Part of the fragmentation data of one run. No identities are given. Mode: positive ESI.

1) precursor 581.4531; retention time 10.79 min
581.4531	100
327.2189	27
564.5336	24
266.2694	16
546.5234	14
565.5368	13
579.4387	12
284.2812	10
308.2841	9
325.2038	8
547.5233	6
280.2529	5
578.5835	5
326.2968	5
579.3428	5
267.2731	4
323.1819	4
328.2230	4
579.2815	3
566.5450	3
578.6504	3
283.2698	3
282.2684	3
326.2076	3
95.0531	2
300.2752	2
237.0923	2
281.2349	2
123.0903	2
263.2312	2
145.0780	2
309.2874	2
109.0718	2
133.0732	2
548.5214	2
171.0974	2

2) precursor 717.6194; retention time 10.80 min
352.3130	100
416.3120	89
349.1901	30
108.0173	26
353.3146	25
417.3152	21
715.5764	13
715.5358	10
714.5773	8
398.3031	7
418.3073	6
334.2998	6
428.3694	5
161.1061	5
714.5353	4
399.3080	4
369.3427	4
90.0035	3
135.0904	3
715.4523	3
184.0517	3
121.0717	3
715.4009	3
354.3228	2
293.1211	2
658.5409	2
190.1453	2
118.0051	2
319.1790	2
315.1813	2
419.3191	2
429.3689	2
657.5522	2
95.0520	2
147.0913	2
109.0700	2

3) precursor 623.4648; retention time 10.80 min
623.4651	100
367.2153	9
540.0062	9
621.4538	7
565.4573	6
621.5018	6
339.1826	6
563.4373	6
369.2306	6
455.9806	4
477.9858	4
84.9941	3
393.9629	3
297.1945	3
309.2099	3
308.2833	3
365.2074	3
567.4630	3
558.0164	2
341.1992	2
566.4600	2
159.0909	2
368.2130	2
621.3575	2
311.2117	2
130.0592	2
266.2663	2
235.1166	2
144.0774	2
307.1888	2
413.9657	2
620.5215	2
171.0936	2
564.4471	2
353.1917	1
331.9499	1

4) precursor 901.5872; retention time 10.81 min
591.2589	100
592.2626	42
623.2851	32
901.5893	32
869.5602	17
625.2677	14
563.2633	14
870.5638	12
531.2368	11
624.2878	10
559.2329	10
622.2796	9
593.2654	9
626.2678	6
538.2534	5
607.2552	5
564.2681	4
565.2468	4
560.2336	4
532.2386	4
885.5545	3
871.5635	3
886.5624	3
537.2478	3
590.2536	3
503.2393	2
515.2396	2
609.2646	2
566.2444	2

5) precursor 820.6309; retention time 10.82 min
820.6306	100
817.5649	1
818.5921	1
818.6486	1
817.6306	1
759.5388	1

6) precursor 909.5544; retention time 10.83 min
631.2510	100
909.5552	77
632.2537	36
537.2253	24
613.2375	16
555.2341	14
628.2440	13
587.2604	12
538.2294	11
629.2422	11
581.2176	9
610.2385	9
907.6663	7
627.2498	7
609.2307	7
556.2411	6
905.5731	6
630.2372	5
588.2589	5
906.5547	5
633.2545	4
582.2190	4
539.2461	3
907.7770	3
822.6384	3
604.5214	3
614.2574	3
569.2606	3
572.2325	3
593.2761	2
589.2615	2
615.2531	2
511.2376	2
634.2687	2
611.2300	2
373.1872	2

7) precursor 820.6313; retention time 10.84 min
820.6309	100
759.5270	1
817.5727	1
818.5742	1
817.6248	1
753.5629	1

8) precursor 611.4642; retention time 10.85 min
611.4645	100
355.2150	32
609.4511	24
356.2188	8
357.2224	7
608.4737	4
353.1986	3
609.3386	2
327.2170	2
359.2303	2
355.0584	2
353.2320	2
325.2032	2
358.2223	1
608.5363	1
609.6768	1
145.0788	1
181.0600	1
608.6600	1
608.6063	1
325.1468	1
227.1570	1
265.0925	1
279.2140	1
609.2889	1
296.3119	1
297.1920	1
133.0728	1

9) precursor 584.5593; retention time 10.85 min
327.2183	100
282.2668	89
566.5483	82
300.2769	77
264.2545	47
582.4549	37
581.4496	36
284.2833	35
564.5327	35
567.5540	32
318.2899	29
266.2677	25
328.2254	22
546.5272	22
265.2441	19
283.2694	17
548.5392	14
565.5345	14
308.2845	13
301.2792	12
252.2540	10
584.5634	10
319.2912	8
547.5260	7
325.1994	7
285.2856	7
284.2490	7
326.2938	6
135.0896	6
329.2305	6
209.0577	6
270.2626	6
95.0542	5
280.2459	5
109.0709	5
251.1100	5

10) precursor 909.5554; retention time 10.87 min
631.2531	100
909.5549	93
632.2568	46
537.2244	26
613.2405	18
581.2173	16
555.2330	16
587.2605	13
633.2574	10
538.2287	9
556.2405	7
614.2495	6
582.2144	5
630.2415	4
588.2698	4
628.2384	3
511.2485	3
569.2561	3
539.2278	3
512.2498	2
600.2256	2
629.2335	2

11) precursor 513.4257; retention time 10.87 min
513.4242	100
256.2498	18
283.2484	13
511.2716	5
195.0802	4
181.0633	4
197.0612	4
356.3778	4
209.0562	4
237.0993	4
284.2441	3
251.1088	3
257.2522	3
193.0639	3
351.1675	3
383.2179	2
353.1777	2
111.0910	2
166.0322	2
510.5771	2
451.2193	2
217.1058	2

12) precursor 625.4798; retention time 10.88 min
309.2077	100
622.0280	35
565.4561	30
310.2098	22
623.4671	14
566.4629	13
369.2326	11
625.4843	9
353.1989	8
623.0295	6
279.2179	5
311.2157	5
567.4688	4
540.0035	4
354.1995	3
373.2279	3
367.2552	3
563.4401	3
84.9947	3
367.2144	3
623.3724	3
371.2529	2

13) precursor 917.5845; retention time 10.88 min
551.2632	100
917.5850	56
552.2692	54
639.2817	51
640.2833	22
553.2766	17
830.5796	12
641.2684	8
831.5802	8
606.2411	7
607.2462	6
579.2599	5
915.6895	5
914.6934	4
885.5486	4
638.2706	4
608.2518	3
565.2437	3
886.5503	3
913.6616	3
642.2708	3
832.5613	2
313.1573	2
914.4960	2
625.2161	2
643.2345	2
565.2117	2
858.5610	2

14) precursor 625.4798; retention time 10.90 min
309.2069	100
310.2120	25
565.4575	23
622.0286	11
566.4592	10
369.2324	10
623.4630	9
279.2164	7
625.4800	7
353.1985	4
311.2134	4
623.0310	3
567.4608	3
540.0040	2
280.2209	2
109.0703	2
373.2266	2

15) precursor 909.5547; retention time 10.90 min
631.2521	100
909.5551	92
632.2571	42
537.2245	25
555.2321	22
613.2408	20
581.2183	15
587.2619	15
556.2372	10
538.2274	9
633.2568	9
582.2151	6
588.2629	6
614.2458	5
511.2487	2
630.2359	2
569.2529	2
599.2247	2

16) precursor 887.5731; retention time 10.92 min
591.2597	100
609.2698	49
592.2626	41
887.5727	24
610.2732	19
608.2631	14
531.2366	11
869.5616	10
559.2330	10
593.2654	8
549.2474	8
870.5648	7
532.2414	5
560.2365	4
611.2768	4
548.2413	3
550.2504	3
590.2517	2

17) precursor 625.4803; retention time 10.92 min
309.2074	100
565.4567	36
622.0284	32
310.2101	29
566.4591	13
369.2318	12
623.4660	10
353.2000	9
623.0327	9
279.2163	8
625.4774	7
311.2091	4
308.2806	4
367.2158	4
84.9947	4
567.4717	3
622.4484	3
370.2363	2
135.0897	2
540.0073	2
371.2469	2
393.9596	2

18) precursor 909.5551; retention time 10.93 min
631.2535	100
909.5555	80
632.2559	41
537.2247	23
555.2363	18
587.2625	15
613.2433	15
581.2160	14
556.2374	9
538.2270	8
633.2609	8
614.2446	7
582.2169	6
588.2685	6
511.2441	3
599.2267	2

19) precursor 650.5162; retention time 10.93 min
650.5155	100
586.5168	32
394.2680	29
587.5198	15
330.2682	10
395.2704	8
332.2797	5
331.2708	4
648.5056	4
588.5257	3
348.2809	2
333.2844	2
396.2661	1
647.5590	1
303.2220	1
635.4929	1
269.2111	1
648.4380	1
647.4899	1
137.0542	1
422.3029	1
648.5663	1
584.4988	1
149.1049	1
648.7374	1
287.2234	1
585.5001	1
161.1097	1
201.1447	1
93.0369	1
107.0564	1
379.2442	1

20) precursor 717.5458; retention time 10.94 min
349.1888	100
717.5444	93
350.1932	15
416.3128	9
715.5606	8
352.3130	7
714.5723	7
714.5314	6
369.3450	5
135.0917	4
428.3630	4
108.0172	4
715.0288	3
334.2989	3
370.3540	3
351.1923	3
714.0210	3
137.0338	3
353.3165	3
608.5715	2
189.1396	2
633.4785	2
715.3775	2
137.0684	2
239.1026	2
714.6536	2
149.1061	2

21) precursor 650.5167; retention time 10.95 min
650.5165	100
586.5169	38
394.2678	30
587.5198	18
330.2670	13
395.2704	8
332.2814	5
588.5239	3
331.2707	3
648.4964	2
348.2773	2
635.4996	2
396.2664	1
137.0557	1
333.2837	1
584.5002	1
404.3066	1
647.4366	1
647.5460	1
636.4909	1
369.1949	1

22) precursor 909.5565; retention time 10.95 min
631.2531	100
909.5551	89
632.2569	44
537.2250	27
555.2379	21
613.2444	17
587.2614	17
581.2150	16
538.2277	12
633.2580	10
556.2416	9
588.2691	6
614.2487	6
582.2201	5
511.2435	3
599.2286	3
569.2551	2
557.2402	2

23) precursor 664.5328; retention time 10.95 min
664.5317	100
408.2849	36
600.5344	30
344.2812	12
279.1076	11
661.4760	11
601.5401	10
409.2884	8
662.5002	6
422.2971	5
346.2943	4
136.0474	4
410.2847	3
280.1104	3
551.3289	3
607.4742	3
609.4858	2
602.5432	2
237.0944	2
423.3091	2
206.1330	2
311.2830	2
495.2661	2
293.1220	2
358.2987	2
607.4059	2
276.2211	2
411.2841	2
359.3032	2
193.0617	1
123.0367	1
474.3935	1
137.0333	1
147.9918	1
599.5125	1
605.3619	1

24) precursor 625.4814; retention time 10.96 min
622.0277	100
308.2847	59
623.0360	44
309.2061	41
625.4858	31
565.4649	24
623.4668	20
540.0065	19
566.4590	14
567.4730	14
367.2180	14
372.2864	13
310.2101	12
606.6116	10
353.1988	10
341.1969	8
351.1734	8
338.1741	8
623.3715	7
622.4478	7
622.4906	7
622.5825	7
297.1966	7
558.0143	6
309.2883	6
568.4777	6
339.1755	6
195.0792	6
84.9953	6
121.0720	6
108.0180	6
354.2002	5
189.1461	5
279.2159	5
311.2137	5
179.0496	5

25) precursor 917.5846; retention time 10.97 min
917.5844	100
639.2812	63
885.5576	42
579.2602	35
607.2555	29
640.2856	28
886.5618	27
580.2643	17
565.2462	12
552.2723	11
608.2587	10
606.2498	9
503.2400	8
799.5533	8
887.5639	8
521.2501	5
566.2486	5
581.2704	5
641.2871	5
553.2751	4
800.5572	4
504.2436	3
638.2731	3
858.5696	3
888.5709	3
522.2569	2
609.2606	2
547.2327	2
551.2638	2
859.5650	2
480.2452	2
520.2449	2
801.5581	1
481.2518	1
843.5421	1

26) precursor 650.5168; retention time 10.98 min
650.5162	100
586.5169	36
394.2686	24
587.5202	17
330.2673	14
395.2713	7
588.5212	4
332.2823	3
331.2697	3
647.5471	2
123.0144	2
648.5168	2
348.2747	2
647.4366	1
648.7352	1
635.4963	1
137.0549	1
396.2593	1
317.2021	1
404.3060	1
648.4599	1
515.4744	1
396.2893	1
530.4495	1

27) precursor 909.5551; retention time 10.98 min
631.2535	100
909.5553	86
632.2552	40
537.2236	25
613.2434	20
555.2371	17
581.2145	16
587.2637	14
633.2584	10
614.2419	10
556.2394	9
538.2285	8
588.2640	5
582.2201	5
511.2433	4
629.2315	3
557.2372	2
615.2407	2
599.2267	2

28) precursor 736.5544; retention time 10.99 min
736.5562	100
480.3108	31
672.5575	26
416.3078	17
673.5659	13
74.0597	8
669.5427	7
481.3105	7
417.3103	5
674.5656	5
630.5458	3
429.3638	3
733.5679	3
734.5903	3
128.1158	2
615.5564	2
540.4996	2
733.6354	2
631.5457	2
315.1824	2
333.1904	2
670.5515	2
450.2688	2
449.2620	2
482.3111	2
347.2505	2
418.3179	2
673.5015	2
209.0594	2
358.3026	2
331.1794	1
235.1868	1
291.1059	1
659.5510	1
323.1385	1
465.2943	1

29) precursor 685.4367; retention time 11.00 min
685.4362	100
682.5991	1

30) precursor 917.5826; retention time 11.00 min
917.5824	100
639.2807	77
579.2596	41
885.5564	36
640.2846	34
607.2531	27
886.5622	23
580.2651	20
565.2429	14
552.2714	13
608.2567	13
799.5560	8
521.2529	7
887.5632	7
606.2473	7
641.2857	7
553.2750	6
581.2678	6
503.2414	5
858.5677	5
566.2440	4
480.2492	4
800.5588	4
522.2542	4
638.2750	3
504.2425	3
547.2275	3
551.2670	3
609.2548	2
859.5645	2
888.5640	2
520.2422	2
643.2764	2
843.5466	2

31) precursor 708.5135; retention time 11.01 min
551.3268	100
607.3905	97
495.2624	85
663.4537	81
608.3941	42
552.3291	39
664.4584	37
496.2659	24
439.1979	14
665.4634	9
609.3984	8
553.3324	7
497.2684	5
440.2018	4
708.5181	4
383.1318	3

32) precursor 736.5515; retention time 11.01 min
736.5546	100
672.5540	28
480.3072	22
416.3070	18
673.5576	12
481.3116	9
74.0598	6
417.3116	4
674.5587	3
418.3203	3
614.5503	3
669.5434	2
615.5544	2
358.2979	2
482.3100	1
630.5389	1
631.5435	1
374.2982	1
670.5461	1
721.5222	1
361.2596	1
733.4989	1
733.5430	1
733.6039	1
194.0574	1
734.5829	1
671.5655	1
675.5604	1
236.1096	1
551.3233	1
136.0471	1
331.1693	1
663.4637	1

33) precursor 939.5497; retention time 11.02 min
601.2283	100
602.2327	44
629.2214	27
603.2309	23
660.2422	18
630.2238	14
661.2462	14
662.2383	14
939.5468	12
631.2247	10
555.1896	10
574.2413	9
604.2274	8
556.1883	8
628.2162	7
879.5276	7
880.5341	7
544.2318	6
543.2221	5
557.1879	4
663.2478	4
525.2110	4
526.2108	4
881.5354	4
274.2567	3
275.0939	3
277.1643	3
937.7402	3
575.2409	3
665.2529	3
576.2375	3
605.2234	2
632.2246	2
585.2266	2
279.1411	2
494.1973	2

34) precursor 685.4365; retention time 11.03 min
685.4362	100

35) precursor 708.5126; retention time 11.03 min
551.3267	100
607.3903	91
495.2621	88
663.4539	78
664.4574	39
608.3937	39
552.3296	38
496.2646	32
439.1972	16
665.4600	9
609.3970	8
553.3340	7
497.2690	5
440.2022	5
708.5119	3
383.1332	2

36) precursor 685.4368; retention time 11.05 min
685.4365	100

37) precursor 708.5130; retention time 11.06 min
551.3259	100
607.3902	98
495.2623	87
663.4532	76
608.3939	42
552.3298	39
664.4576	37
496.2656	30
439.1985	16
609.3967	9
665.4581	8
553.3327	6
497.2727	5
440.2009	4
708.5160	3

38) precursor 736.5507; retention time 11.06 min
736.5543	100
672.5549	32
480.3065	28
416.3073	16
673.5577	12
481.3117	7
417.3108	5
614.5516	4
74.0607	3
669.5448	3
418.3192	3
630.5445	3
674.5564	3
358.2965	2
482.3095	2
374.2943	1
194.0569	1
615.5541	1
455.2924	1
631.5494	1
454.2944	1
721.5320	1
670.5421	1
434.3107	1
369.3410	1

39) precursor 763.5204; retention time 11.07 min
101.0392	100
102.0958	26
394.3224	11
459.3290	8
458.3240	7
384.3612	5
102.0420	5
760.5924	4
335.3040	4
161.1112	3
416.3120	3
395.3301	3
440.3108	3
352.3124	3
568.5321	3
376.3170	3
761.6100	3
334.2971	3
460.3179	3
379.2265	2
417.3139	2
323.2914	2
441.3194	2
693.5284	2
760.5411	2
377.3132	2
97.0431	2
761.3670	2

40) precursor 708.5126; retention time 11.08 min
607.3906	100
551.3250	98
663.4525	73
495.2616	73
608.3960	41
552.3304	38
496.2650	35
664.4566	32
439.1991	14
609.3997	8
553.3313	8
665.4648	7
637.4821	5
497.2682	4
440.1991	3
383.1287	3
639.4908	3
363.1646	3
638.4836	2
705.5499	2
451.3013	2
235.1168	2

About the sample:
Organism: Sarcophyton glaucum
MS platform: maXis
Preparation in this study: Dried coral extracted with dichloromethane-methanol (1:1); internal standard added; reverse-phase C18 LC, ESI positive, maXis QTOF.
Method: C18 reverse phase, ESI positive, maXis
Material: soft coral tissue, dried
Extract: dichloromethane-methanol (1:1)
Latitude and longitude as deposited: 7.18 N, 134.36 E
Genotype: clade F
Title: Sarcophyton coral samples from Palau
MassIVE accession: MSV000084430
